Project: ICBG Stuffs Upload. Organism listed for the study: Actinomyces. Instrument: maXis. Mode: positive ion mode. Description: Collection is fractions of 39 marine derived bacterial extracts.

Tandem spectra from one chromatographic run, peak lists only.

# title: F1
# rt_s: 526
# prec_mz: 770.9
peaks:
159.0 [65]
177.8 [10]
198.1 [9]
217.1 [11]
218.9 [9]
227.0 [100]
229.0 [11]
263.1 [9]
362.9 [17]
465.3 [9]
488.9 [9]
745.9 [10]
767.7 [9]
768.5 [9]
$$$$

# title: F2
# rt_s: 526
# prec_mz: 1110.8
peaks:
89.0 [22]
159.0 [43]
165.6 [25]
227.0 [100]
233.1 [23]
362.9 [74]
367.3 [20]
430.9 [74]
445.4 [35]
498.9 [29]
566.9 [32]
631.9 [20]
634.9 [21]
643.4 [21]
$$$$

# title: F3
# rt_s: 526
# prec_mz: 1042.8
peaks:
133.0 [15]
159.0 [24]
189.8 [16]
198.7 [15]
214.1 [15]
226.9 [100]
294.9 [27]
362.9 [36]
430.9 [30]
444.3 [16]
472.9 [15]
569.5 [14]
580.7 [14]
685.4 [19]
$$$$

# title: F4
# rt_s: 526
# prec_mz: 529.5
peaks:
106.0 [26]
123.0 [21]
123.1 [22]
205.1 [21]
215.1 [21]
227.0 [25]
261.1 [21]
272.3 [22]
283.1 [22]
474.2 [22]
508.3 [25]
527.4 [31]
529.4 [32]
529.5 [100]
$$$$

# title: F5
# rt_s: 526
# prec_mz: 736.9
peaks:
153.4 [26]
159.0 [38]
161.1 [25]
226.9 [28]
226.9 [100]
265.2 [25]
321.2 [26]
411.3 [28]
432.9 [25]
542.8 [28]
694.5 [42]
700.5 [34]
736.5 [58]
737.2 [27]
$$$$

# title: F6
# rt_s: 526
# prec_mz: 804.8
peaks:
132.6 [27]
159.0 [82]
227.0 [100]
303.1 [30]
389.3 [36]
399.3 [27]
489.2 [28]
496.8 [29]
498.9 [27]
698.8 [27]
770.9 [31]
783.8 [29]
801.6 [26]
802.4 [28]
$$$$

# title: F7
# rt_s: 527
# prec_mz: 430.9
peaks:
70.8 [18]
84.7 [17]
109.1 [26]
134.0 [28]
138.1 [19]
159.0 [100]
188.7 [16]
226.9 [61]
279.1 [21]
289.2 [19]
291.2 [15]
429.2 [22]
431.3 [20]
431.3 [17]
$$$$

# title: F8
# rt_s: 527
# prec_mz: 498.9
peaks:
91.0 [16]
129.9 [16]
145.1 [17]
151.1 [21]
156.9 [16]
159.0 [100]
208.6 [19]
227.0 [35]
230.9 [23]
278.9 [16]
322.9 [19]
412.1 [17]
496.3 [21]
496.8 [23]
$$$$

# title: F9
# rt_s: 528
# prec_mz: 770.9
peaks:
109.9 [9]
112.5 [8]
117.1 [11]
159.0 [39]
227.0 [100]
247.2 [9]
294.9 [10]
362.9 [21]
430.9 [9]
432.9 [12]
437.2 [8]
498.9 [9]
723.5 [11]
770.7 [10]
$$$$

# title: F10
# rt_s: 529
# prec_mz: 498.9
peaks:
91.0 [45]
91.3 [24]
137.1 [23]
139.1 [24]
159.0 [100]
196.1 [23]
226.9 [75]
229.1 [23]
230.9 [24]
237.1 [26]
252.9 [24]
296.2 [32]
452.9 [30]
496.3 [29]
$$$$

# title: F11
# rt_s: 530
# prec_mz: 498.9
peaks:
95.1 [22]
98.3 [29]
116.2 [21]
123.1 [21]
143.0 [24]
159.0 [100]
177.8 [20]
182.2 [22]
202.9 [24]
211.1 [27]
226.9 [21]
264.1 [31]
411.3 [26]
497.3 [29]
$$$$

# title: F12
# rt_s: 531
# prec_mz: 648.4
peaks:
111.1 [41]
143.1 [46]
175.9 [41]
227.0 [100]
263.1 [42]
381.7 [50]
402.8 [41]
601.4 [41]
618.7 [49]
628.7 [41]
630.7 [46]
645.5 [42]
648.1 [76]
648.4 [68]
$$$$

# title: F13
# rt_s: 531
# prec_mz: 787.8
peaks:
108.0 [27]
216.9 [18]
227.0 [100]
362.9 [36]
399.9 [18]
419.3 [18]
461.2 [18]
489.4 [18]
740.6 [18]
740.9 [18]
784.5 [22]
785.6 [39]
785.7 [22]
787.4 [18]
$$$$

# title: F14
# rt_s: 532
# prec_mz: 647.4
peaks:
159.0 [44]
176.2 [26]
209.1 [23]
348.9 [24]
413.3 [23]
495.3 [23]
557.6 [24]
590.2 [21]
603.9 [24]
607.1 [26]
613.1 [27]
641.8 [21]
644.7 [24]
647.4 [100]
$$$$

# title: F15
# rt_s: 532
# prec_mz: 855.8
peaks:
109.1 [36]
155.0 [39]
159.0 [57]
196.3 [40]
226.9 [100]
228.0 [48]
243.9 [47]
298.9 [35]
362.9 [45]
463.3 [36]
477.3 [37]
689.6 [41]
853.6 [53]
855.7 [39]
$$$$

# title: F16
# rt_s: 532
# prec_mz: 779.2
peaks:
172.0 [18]
189.1 [18]
227.0 [100]
269.0 [20]
303.9 [19]
320.9 [16]
366.9 [18]
429.3 [21]
559.7 [17]
755.2 [20]
760.2 [22]
760.8 [19]
776.7 [17]
777.6 [17]
$$$$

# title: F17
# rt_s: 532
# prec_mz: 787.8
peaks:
130.7 [52]
159.0 [100]
162.9 [39]
169.0 [42]
175.0 [45]
226.9 [60]
263.2 [40]
353.4 [51]
541.3 [40]
670.6 [41]
710.5 [45]
718.5 [47]
761.5 [46]
787.6 [42]
$$$$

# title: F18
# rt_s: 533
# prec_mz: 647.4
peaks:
95.0 [42]
107.0 [38]
135.0 [38]
196.2 [42]
230.9 [38]
369.2 [36]
624.8 [38]
644.4 [38]
645.1 [36]
645.5 [51]
645.5 [39]
645.6 [48]
645.6 [36]
647.4 [100]
$$$$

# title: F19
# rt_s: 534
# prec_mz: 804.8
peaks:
91.0 [41]
106.9 [40]
159.0 [62]
160.0 [41]
227.0 [100]
231.9 [38]
265.1 [41]
502.9 [38]
512.8 [44]
524.8 [40]
660.4 [41]
739.7 [36]
803.2 [41]
804.6 [51]
$$$$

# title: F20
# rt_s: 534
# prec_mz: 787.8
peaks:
47.7 [40]
78.0 [36]
159.0 [100]
211.2 [39]
227.0 [84]
244.0 [36]
335.2 [40]
351.2 [40]
385.2 [36]
444.8 [38]
513.4 [44]
575.4 [36]
784.2 [40]
788.2 [44]
$$$$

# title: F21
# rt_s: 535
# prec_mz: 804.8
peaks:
130.0 [25]
159.0 [23]
227.0 [100]
354.9 [29]
362.9 [23]
385.2 [24]
420.9 [24]
465.2 [39]
717.6 [21]
737.5 [22]
778.6 [26]
779.9 [27]
783.5 [24]
801.5 [23]
$$$$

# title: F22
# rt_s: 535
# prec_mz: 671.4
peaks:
159.0 [72]
160.0 [34]
227.0 [67]
311.3 [49]
363.9 [30]
388.9 [31]
397.2 [30]
539.8 [31]
572.4 [28]
572.5 [28]
625.8 [32]
671.4 [100]
671.5 [31]
671.6 [29]
$$$$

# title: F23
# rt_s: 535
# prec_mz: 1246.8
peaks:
199.2 [45]
226.9 [36]
227.0 [100]
294.9 [66]
362.9 [43]
367.1 [49]
368.1 [36]
369.2 [35]
411.1 [42]
519.9 [33]
566.9 [36]
709.3 [36]
761.5 [37]
1097.9 [42]
$$$$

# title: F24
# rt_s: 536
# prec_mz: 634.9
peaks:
51.8 [15]
52.6 [13]
91.0 [26]
130.9 [14]
159.0 [100]
163.0 [13]
178.1 [18]
214.6 [15]
225.1 [14]
227.0 [66]
362.9 [21]
368.2 [14]
499.4 [14]
632.1 [14]
$$$$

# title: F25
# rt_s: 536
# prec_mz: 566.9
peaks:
91.0 [20]
119.2 [24]
121.1 [20]
159.0 [100]
162.9 [24]
162.9 [33]
163.1 [19]
191.4 [20]
194.1 [19]
227.0 [81]
367.2 [21]
382.2 [25]
539.6 [28]
564.9 [19]
$$$$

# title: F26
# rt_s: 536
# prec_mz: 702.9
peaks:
102.8 [13]
159.0 [55]
162.8 [11]
174.9 [10]
227.0 [100]
297.0 [10]
321.2 [10]
362.9 [15]
549.3 [10]
639.6 [14]
666.9 [13]
699.5 [19]
699.6 [13]
701.0 [11]
$$$$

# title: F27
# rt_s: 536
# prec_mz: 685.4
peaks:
173.5 [11]
227.0 [11]
262.1 [10]
349.7 [11]
366.8 [10]
425.1 [12]
640.2 [12]
662.8 [10]
663.8 [13]
669.4 [10]
683.5 [15]
683.6 [39]
685.4 [100]
685.6 [15]
$$$$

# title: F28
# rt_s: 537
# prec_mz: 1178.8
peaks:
61.0 [16]
120.9 [17]
130.2 [17]
159.0 [30]
185.5 [15]
226.9 [100]
294.9 [23]
362.9 [22]
430.9 [54]
503.2 [16]
541.2 [16]
633.1 [16]
634.9 [21]
770.9 [18]
$$$$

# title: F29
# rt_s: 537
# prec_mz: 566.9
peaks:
49.5 [11]
89.4 [11]
91.0 [10]
98.0 [10]
117.0 [13]
159.0 [46]
164.2 [10]
179.1 [12]
191.1 [11]
195.1 [11]
226.9 [100]
316.1 [11]
371.2 [11]
546.3 [12]
$$$$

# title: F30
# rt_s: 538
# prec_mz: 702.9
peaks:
70.5 [9]
100.9 [9]
159.0 [50]
181.9 [9]
208.9 [12]
226.9 [100]
228.0 [9]
271.0 [9]
294.9 [18]
362.9 [12]
637.4 [10]
670.4 [9]
699.5 [11]
700.7 [11]
$$$$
